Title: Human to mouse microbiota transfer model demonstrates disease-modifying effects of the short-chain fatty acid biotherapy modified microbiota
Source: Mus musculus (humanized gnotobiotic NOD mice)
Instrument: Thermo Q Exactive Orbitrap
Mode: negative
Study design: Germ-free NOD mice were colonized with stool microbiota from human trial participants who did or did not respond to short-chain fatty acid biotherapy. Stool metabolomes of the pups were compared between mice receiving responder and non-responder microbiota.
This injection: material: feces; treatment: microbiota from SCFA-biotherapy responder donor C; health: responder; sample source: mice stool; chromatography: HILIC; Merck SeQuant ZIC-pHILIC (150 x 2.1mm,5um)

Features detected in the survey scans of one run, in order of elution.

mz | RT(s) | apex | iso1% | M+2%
356.0973 | 649 | 3.6e5 | - | -
248.0775 | 650 | 1.2e6 | - | -
192.9975 | 650 | 8.8e5 | - | -
293.1141 | 650 | 8.3e5 | - | -
195.0328 | 650 | 7.7e5 | - | -
257.1142 | 650 | 5.8e5 | - | -
123.0449 | 650 | 5.0e5 | - | -
130.0506 | 650 | 4.5e5 | - | -
96.9597 | 650 | 4.5e5 | - | -
92.0656 | 650 | 3.9e5 | - | -
474.1256 | 650 | 1.8e6 | 37 | -
451.2188 | 650 | 1.3e6 | 35 | -
250.0387 | 650 | 1.0e6 | - | -
496.1078 | 650 | 7.3e5 | - | -
345.1299 | 650 | 4.9e5 | - | -
325.1397 | 650 | 4.3e5 | - | -
211.0613 | 650 | 3.8e5 | - | -
436.1228 | 650 | 3.8e5 | - | -
271.0952 | 651 | 1.3e6 | - | -
225.1059 | 651 | 1.1e6 | - | -
284.1251 | 651 | 5.3e5 | - | -
535.1534 | 651 | 5.3e5 | - | -
215.1030 | 651 | 5.2e5 | - | -
108.0452 | 651 | 5.1e5 | - | -
283.2640 | 651 | 4.0e5 | - | -
157.0132 | 651 | 3.1e5 | - | -
128.0715 | 652 | 8.7e5 | - | -
312.1085 | 652 | 5.3e5 | - | -
142.0507 | 652 | 4.7e5 | - | -
202.0355 | 652 | 3.9e5 | - | -
289.0552 | 653 | 1.8e6 | - | -
192.0051 | 653 | 1.1e6 | - | -
433.0877 | 653 | 9.2e5 | - | -
223.0827 | 653 | 6.7e5 | - | -
263.0225 | 653 | 5.8e5 | - | -
341.0871 | 653 | 5.6e5 | - | -
328.1024 | 653 | 4.0e5 | - | -
457.1254 | 653 | 3.8e5 | - | -
317.1352 | 653 | 3.7e5 | - | -
156.0665 | 653 | 3.6e5 | - | -
351.0552 | 654 | 2.0e6 | - | -
288.1089 | 654 | 1.7e6 | - | -
276.0973 | 654 | 9.8e5 | - | -
255.0980 | 654 | 6.2e5 | - | -
329.0475 | 654 | 6.1e5 | - | -
235.0277 | 654 | 5.5e5 | - | -
339.0914 | 654 | 4.2e5 | - | -
227.0405 | 655 | 1.3e6 | - | -
310.0923 | 655 | 5.2e5 | - | -
114.0193 | 655 | 5.1e5 | - | -
365.1358 | 655 | 3.3e5 | - | -
196.0284 | 656 | 1.1e6 | - | -
194.0932 | 656 | 5.7e5 | - | -
283.0935 | 656 | 5.3e5 | - | -
214.0449 | 656 | 5.2e5 | - | -
282.0841 | 656 | 4.8e5 | - | -
326.0877 | 656 | 4.3e5 | - | -
111.0449 | 656 | 3.9e5 | - | -
351.1556 | 656 | 3.8e5 | - | -
318.1189 | 656 | 3.2e5 | - | -
291.1080 | 656 | 3.2e5 | - | -
113.0355 | 656 | 2.9e5 | - | -
329.1021 | 656 | 2.7e5 | - | -
272.1253 | 657 | 1.8e6 | - | -
175.0245 | 657 | 1.3e6 | - | -
365.0987 | 657 | 8.5e5 | - | -
264.0734 | 657 | 8.2e5 | - | -
219.0508 | 657 | 5.3e5 | - | -
267.0903 | 657 | 5.1e5 | - | -
115.0035 | 657 | 5.0e5 | - | -
180.0775 | 657 | 4.8e5 | - | -
350.0711 | 657 | 3.7e5 | - | -
232.0281 | 657 | 3.4e5 | - | -
259.0934 | 657 | 3.2e5 | - | -
297.1087 | 658 | 4.1e5 | - | -
150.0418 | 658 | 4.0e5 | - | -
310.0180 | 658 | 3.6e5 | - | -
358.1137 | 658 | 2.8e5 | - | -
221.0774 | 658 | 2.7e5 | - | -
231.0872 | 658 | 2.7e5 | - | -
120.0382 | 658 | 2.6e5 | - | -
210.0878 | 658 | 2.5e5 | - | -
316.1033 | 659 | 4.0e5 | - | -
292.0817 | 659 | 3.8e5 | - | -
255.0870 | 659 | 2.8e5 | - | -
146.0456 | 660 | 9.9e5 | - | -
323.0766 | 660 | 9.4e5 | - | -
321.1177 | 660 | 3.9e5 | - | -
236.0556 | 660 | 3.2e5 | - | -
221.0301 | 660 | 3.2e5 | - | -
329.0848 | 660 | 3.2e5 | - | -
141.0191 | 660 | 3.0e5 | - | -
176.0637 | 660 | 2.7e5 | - | -
217.0816 | 660 | 2.6e5 | - | -
185.0452 | 660 | 2.6e6 | - | -
304.1034 | 660 | 7.8e5 | - | -
163.0398 | 660 | 5.5e5 | - | -
254.1029 | 660 | 5.2e5 | - | -
309.1454 | 660 | 4.6e5 | - | -
305.1602 | 660 | 3.5e5 | - | -
213.0518 | 660 | 3.5e5 | - | -
212.0926 | 660 | 3.1e5 | - | -
277.0778 | 660 | 2.7e5 | - | -
256.0936 | 661 | 1.0e6 | - | -
131.0905 | 661 | 4.5e5 | - | -
251.0226 | 661 | 3.8e5 | - | -
361.1115 | 661 | 3.7e5 | - | -
288.0817 | 661 | 2.8e5 | - | -
137.0242 | 661 | 2.8e5 | - | -
147.0661 | 661 | 2.6e5 | - | -
173.0088 | 661 | 2.5e5 | - | -
137.1043 | 662 | 2.1e6 | - | -
120.0502 | 662 | 7.7e5 | - | -
181.0868 | 662 | 6.4e5 | - | -
257.0779 | 662 | 5.5e5 | - | -
181.0596 | 662 | 4.5e5 | - | -
273.0866 | 662 | 4.4e5 | - | -
342.1170 | 662 | 3.7e5 | - | -
125.0242 | 662 | 3.7e5 | - | -
191.0196 | 662 | 2.9e5 | - | -
334.1137 | 662 | 2.5e5 | - | -
276.0732 | 663 | 1.9e6 | - | -
176.0562 | 663 | 1.8e6 | - | -
182.0126 | 663 | 1.2e6 | - | -
227.0405 | 663 | 7.4e5 | - | -
211.0721 | 663 | 7.1e5 | - | -
285.0612 | 663 | 5.3e5 | - | -
252.0871 | 663 | 5.3e5 | - | -
373.1756 | 663 | 4.5e5 | - | -
316.1512 | 663 | 2.9e5 | - | -
144.0300 | 664 | 5.2e5 | - | -
241.0826 | 664 | 5.1e5 | - | -
363.1266 | 664 | 3.0e5 | - | -
307.1045 | 665 | 1.3e6 | - | -
224.0585 | 665 | 6.1e5 | - | -
364.1239 | 665 | 3.4e5 | - | -
198.0400 | 665 | 2.9e5 | - | -
203.0559 | 666 | 2.6e6 | - | -
301.1403 | 666 | 8.4e5 | - | -
261.1341 | 666 | 7.4e5 | - | -
291.1447 | 666 | 3.2e5 | - | -
299.0748 | 666 | 2.9e5 | - | -
216.0597 | 666 | 2.8e5 | - | -
218.0666 | 667 | 1.6e6 | - | -
283.1298 | 667 | 9.6e5 | - | -
182.0570 | 667 | 5.1e5 | - | -
534.2402 | 667 | 5.0e5 | - | -
213.0424 | 667 | 4.9e5 | - | -
250.0718 | 667 | 4.8e5 | - | -
171.0774 | 667 | 3.2e5 | - | -
360.1416 | 668 | 1.2e6 | - | -
137.0354 | 669 | 1.5e6 | - | -
260.0769 | 669 | 1.5e6 | - | -
204.0300 | 669 | 1.2e6 | - | -
185.0565 | 669 | 8.4e5 | - | -
332.0772 | 669 | 8.3e5 | - | -
174.0770 | 669 | 6.1e5 | - | -
259.0710 | 669 | 5.2e5 | - | -
140.0494 | 669 | 4.9e5 | - | -
275.1131 | 669 | 4.2e5 | - | -
431.1179 | 669 | 3.6e5 | - | -
445.1326 | 669 | 2.5e5 | - | -
197.0123 | 670 | 1.1e6 | - | -
291.0719 | 670 | 6.9e5 | - | -
234.0520 | 670 | 5.5e5 | - | -
323.1226 | 670 | 5.3e5 | - | -
215.0751 | 670 | 3.8e5 | - | -
282.0585 | 670 | 3.6e5 | - | -
565.1176 | 670 | 3.6e5 | - | -
277.1287 | 670 | 9.4e5 | - | -
207.0858 | 670 | 6.7e5 | - | -
296.0995 | 670 | 3.9e5 | - | -
351.0836 | 670 | 2.9e5 | - | -
238.0386 | 670 | 2.5e5 | - | -
167.0017 | 671 | 8.8e5 | - | -
246.0614 | 671 | 5.1e5 | - | -
243.0614 | 671 | 3.6e5 | - | -
172.0249 | 671 | 2.8e5 | - | -
116.0715 | 672 | 2.0e6 | - | -
284.0445 | 672 | 1.4e6 | - | -
347.1133 | 672 | 7.5e5 | - | -
242.0124 | 672 | 4.1e5 | - | -
115.0399 | 672 | 3.4e5 | - | -
362.1829 | 672 | 3.1e5 | - | -
437.2393 | 672 | 2.8e5 | - | -
189.0334 | 673 | 1.0e6 | - | -
184.0249 | 673 | 4.1e5 | - | -
136.0402 | 673 | 3.2e5 | - | -
178.0436 | 674 | 8.6e5 | - | -
421.1347 | 674 | 6.3e5 | - | -
321.0784 | 674 | 5.8e5 | - | -
264.1088 | 674 | 5.3e5 | - | -
117.0191 | 674 | 5.2e5 | - | -
256.2360 | 674 | 3.1e5 | - | -
259.1178 | 674 | 3.0e5 | - | -
221.0123 | 674 | 3.0e5 | - | -
175.0610 | 675 | 2.5e6 | - | -
273.0613 | 675 | 1.6e6 | - | -
122.9755 | 675 | 1.5e6 | - | -
178.0730 | 675 | 1.3e6 | - | -
